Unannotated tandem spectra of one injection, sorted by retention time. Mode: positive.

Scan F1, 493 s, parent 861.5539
195.0305 8
217.0133 21
314.1404 10
411.0525 19
475.3995 8
476.3925 10
667.5281 100
676.5267 6
676.6222 12
774.5200 9
801.4188 22

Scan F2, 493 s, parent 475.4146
57.0728 4
71.0877 4
107.0487 73
121.0638 6
147.0800 4
149.0587 100
163.1106 25
167.0696 30
205.1184 7
205.1300 2
251.0541 4
419.3505 90
475.4119 46

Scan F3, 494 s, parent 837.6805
575.4305 1
643.6011 7
651.5333 5
652.5378 33
654.6118 12
696.4659 1
696.5059 1
696.6306 2
733.3961 1
733.4451 1
778.6055 24
815.6794 1
837.6779 100

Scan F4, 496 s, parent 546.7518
165.0519 6
167.0720 4
177.0929 3
205.0887 6
219.0986 7
219.1754 5
233.1890 3
235.1662 5
259.1701 5
261.1460 13
276.1684 37
473.3988 6
473.4238 4
487.4372 6
529.3564 4
529.4616 100

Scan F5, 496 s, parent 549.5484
107.0496 26
108.0529 10
121.0645 3
149.0597 69
150.0627 29
163.1114 13
164.1149 6
167.0702 42
168.0734 17
205.1223 7
206.1255 4
219.1744 6
220.1772 5
419.3522 50
420.3558 100
474.8963 2
475.4139 33
476.4169 87
532.4801 28

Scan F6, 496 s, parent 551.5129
107.0498 18
108.0512 8
109.0536 4
149.0600 31
150.0620 29
151.0649 17
152.0683 4
163.1089 5
164.1154 6
165.1185 4
167.0697 12
168.0735 13
169.0754 12
170.0773 2
205.1196 4
206.1230 3
207.1264 4
220.1791 4
420.3539 18
421.3568 65
422.3619 66
476.4172 6
477.4211 46
478.4223 100
533.4828 2
534.4850 16
549.7527 2
551.5094 90

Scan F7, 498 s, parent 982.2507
223.0633 1
266.9983 1
281.0535 3
285.0172 1
297.0830 2
299.0621 1
341.0167 4
355.0703 18
359.0354 1
371.1011 20
373.0779 1
415.0312 1
429.0894 9
445.1183 14
503.1039 1
519.1407 2
521.1158 1
593.1656 1
595.1307 2
982.2530 100

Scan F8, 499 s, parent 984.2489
223.0644 2
267.0062 1
281.0524 3
282.0485 1
299.0666 1
341.0144 2
342.0098 1
342.0289 1
343.0122 1
355.0713 10
356.0724 3
357.0699 6
371.1016 10
372.1052 5
373.0959 6
429.0883 4
430.0920 3
431.0837 3
445.1198 7
446.1181 4
447.1192 4
504.1123 1
505.0976 1
519.1343 1
520.1430 2
521.1364 1
984.2557 100

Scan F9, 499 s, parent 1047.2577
125.0006 4
184.0743 100
1043.3809 8

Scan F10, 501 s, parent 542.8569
367.1940 100
535.3845 30
542.8575 53

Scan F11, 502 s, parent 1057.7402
184.0739 6
885.6708 8
999.7576 6
1009.6650 10
1045.7335 3
1046.7537 100
1047.7556 3
1048.7714 2
1057.7439 16

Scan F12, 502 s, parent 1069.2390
863.6898 6
885.6692 98
886.6738 11
1009.6631 100
1010.6631 17
1069.2391 24

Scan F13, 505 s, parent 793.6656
59.0632 3
184.0734 1
195.0361 6
196.0384 2
493.3863 4
494.3940 6
599.4640 3
651.5358 4
652.5383 69
733.4721 3
735.5765 17
793.6632 100

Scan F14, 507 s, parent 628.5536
100.1120 11
183.1770 1
195.0354 2
196.0411 1
211.2029 4
223.0577 2
223.0703 2
237.0813 1
267.0032 2
281.0536 2
281.2487 3
327.2527 7
341.0178 1
341.3202 2
355.0711 6
355.2849 25
371.0457 2
371.0997 10
372.1066 4
383.3144 17
383.3524 2
411.3490 13
415.2484 1
429.0914 5
439.3663 2
439.3756 4
467.3959 4
495.4452 1
523.4695 31
551.4977 1
568.1899 2
593.3897 1
593.5410 1
611.4877 1
611.5574 5
628.5571 100

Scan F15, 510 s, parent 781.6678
59.0630 7
195.0356 1
321.2134 3
393.2975 1
395.2578 1
423.3452 1
494.3511 1
587.5444 3
619.5351 11
661.5076 2
670.6106 2
701.3043 1
721.4973 1
721.5301 15
721.5799 20
746.6174 4
764.6735 2
781.6613 100

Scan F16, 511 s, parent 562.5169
71.0924 7
107.0521 20
149.0610 59
163.1130 15
167.0703 43
195.0268 11
217.0167 9
433.3638 70
489.4295 100
545.4868 15
562.5177 97

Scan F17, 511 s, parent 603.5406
59.0636 10
149.1284 1
571.3400 4
586.4282 12
603.5334 100

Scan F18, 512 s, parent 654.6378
250.2531 2
264.2661 1
264.2776 2
282.2842 2
311.2938 1
355.2781 7
369.2944 3
383.3089 10
383.3238 1
398.3687 2
549.4791 2
577.5352 4
619.5616 1
636.6013 5
636.6336 21
654.6313 100

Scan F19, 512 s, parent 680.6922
59.0630 40
264.2675 4
381.3029 5
383.1403 3
439.2058 5
495.2676 24
547.4679 3
551.3234 17
551.3519 4
604.6026 9
607.3929 27
622.6071 6
662.6291 2
662.6534 5
663.4536 100
678.4595 2
678.5073 2

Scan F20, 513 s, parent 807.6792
59.0621 9
184.0714 12
254.1012 3
645.5484 7
645.5591 3
645.6165 7
747.6157 6
807.6790 100

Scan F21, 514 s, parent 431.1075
116.9678 23
134.9785 5
152.9894 3
195.0353 74
237.0828 100
241.0164 2
431.1093 8

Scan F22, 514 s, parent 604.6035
59.0641 3
177.1306 8
207.1062 3
217.0155 4
236.2328 5
263.1636 4
264.2680 44
282.2786 8
340.3561 2
411.0555 6
475.2350 1
586.5995 8
587.5255 3
604.5971 100

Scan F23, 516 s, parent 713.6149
59.0630 23
59.8892 1
195.0326 1
440.3461 7
519.2767 5
519.4498 1
519.4953 17
677.6543 6
695.6708 3
713.6233 100

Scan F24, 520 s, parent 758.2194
147.0647 1
149.0449 1
207.0321 1
221.0848 3
225.0425 1
266.9993 1
281.0511 15
295.1033 1
299.0628 4
326.9680 1
341.0186 8
355.0699 6
359.0274 2
415.0374 5
429.0894 10
475.0062 1
503.1071 14
741.1970 1
755.8065 1
758.2216 100

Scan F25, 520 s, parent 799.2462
59.0628 11
217.0174 11
393.0331 1
411.0468 21
605.0746 6
796.6775 1
799.2472 100

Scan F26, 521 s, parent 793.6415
59.0622 4
651.5338 1
652.5214 5
652.5443 11
735.5443 5
735.5720 5
793.6437 100

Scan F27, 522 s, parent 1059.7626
184.0734 5
887.6805 3
1000.7482 2
1000.7731 4
1001.7688 100
1022.7419 4
1048.7748 22
1050.7786 3
1059.7781 53

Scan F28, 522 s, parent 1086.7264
184.0724 3
888.6778 1
892.7383 1
903.6647 1
913.7037 3
914.7159 1
915.7078 1
1027.6166 1
1027.6554 8
1037.6808 1
1037.7074 2
1037.7312 2
1038.6998 2
1039.6825 1
1070.7705 1
1071.7643 1
1073.7626 1
1074.7889 33
1074.8760 1
1075.7921 26
1076.7987 12
1086.7275 100

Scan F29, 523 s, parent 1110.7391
184.0734 5
460.2612 12
531.2515 2
679.4051 4
701.4564 9
760.5228 57
914.7001 3
969.7690 3
1025.7761 2
1049.3857 3
1051.7675 27
1052.7881 100
1070.7826 4
1071.7675 3
1074.8251 3
1086.7561 2
1088.7810 6
1096.8245 10
1097.7499 3
1097.7732 2

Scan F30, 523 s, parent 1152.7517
887.6943 3
1011.6874 15
1070.7570 75
1094.8176 3
1152.7493 100

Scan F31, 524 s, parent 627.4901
59.0652 1
179.1012 2
195.0465 4
217.0166 6
237.0833 6
238.0840 4
238.9995 26
239.1555 2
243.1349 9
347.2975 5
348.2977 8
348.3167 3
355.0146 2
367.1926 2
393.0428 4
407.3460 1
407.3580 3
433.0292 24
511.3673 9
511.3925 10
567.0298 1
567.2264 2
567.4399 4
568.4464 10
569.4518 17
609.0473 18
627.4991 100

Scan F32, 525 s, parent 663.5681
59.0631 15
60.0177 1
342.3039 1
383.1438 1
439.1891 5
439.2036 3
469.2819 1
495.2415 1
495.2627 13
551.3262 18
581.4854 4
581.5085 2
603.4688 4
607.3810 8
607.4104 2
645.6340 7
663.5587 100

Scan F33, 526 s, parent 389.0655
116.9683 33
134.9791 4
152.9887 2
195.0357 100
329.0053 3
371.0543 15
389.0658 9

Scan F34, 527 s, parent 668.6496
195.0381 3
236.2392 1
254.2450 5
265.2494 3
311.3004 1
383.3377 3
395.3242 5
563.5204 13
633.5705 6
650.6430 53
668.6528 100

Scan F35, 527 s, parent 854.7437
59.0626 2
175.0952 1
279.0926 1
493.3964 2
540.4462 1
558.4412 2
558.4582 2
659.6487 2
660.6321 6
660.6518 5
669.4902 1
692.6175 3
722.4529 3
819.6960 1
851.9022 1
854.7443 100

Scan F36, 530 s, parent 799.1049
217.0174 52
393.0331 3
411.0459 100
587.0630 3
605.0732 36
799.0990 19

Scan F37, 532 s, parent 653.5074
235.1659 2
243.1328 5
243.1452 2
253.0914 1
348.3034 9
433.3637 17
459.1694 1
459.2326 2
459.3161 2
499.3640 9
511.3709 20
511.4055 2
513.1719 2
513.4080 8
528.3916 4
529.0076 2
567.4333 5
568.4233 5
569.4512 62
585.4563 4
593.3257 2
595.0182 2
636.4094 3
636.5429 2
653.5110 100

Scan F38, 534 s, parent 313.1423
59.0615 3
62.9836 13
91.0556 81
104.9942 4
144.9815 7
149.0234 100
205.0856 28
214.9989 6
226.9878 21
239.0674 7
269.0258 4
294.8782 4
296.1933 8
313.1414 60

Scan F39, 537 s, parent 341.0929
59.0658 4
166.0734 5
222.9721 6
229.0405 6
247.0483 2
259.0680 21
341.0920 100

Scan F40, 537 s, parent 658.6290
59.0631 5
292.3011 6
384.3124 6
585.5438 23
593.3791 9
641.4842 8
658.6273 100

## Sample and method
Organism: Mus musculus
Run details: material: Retina; method: positive ion mode; health: control; genotype: db/m control
Dataset: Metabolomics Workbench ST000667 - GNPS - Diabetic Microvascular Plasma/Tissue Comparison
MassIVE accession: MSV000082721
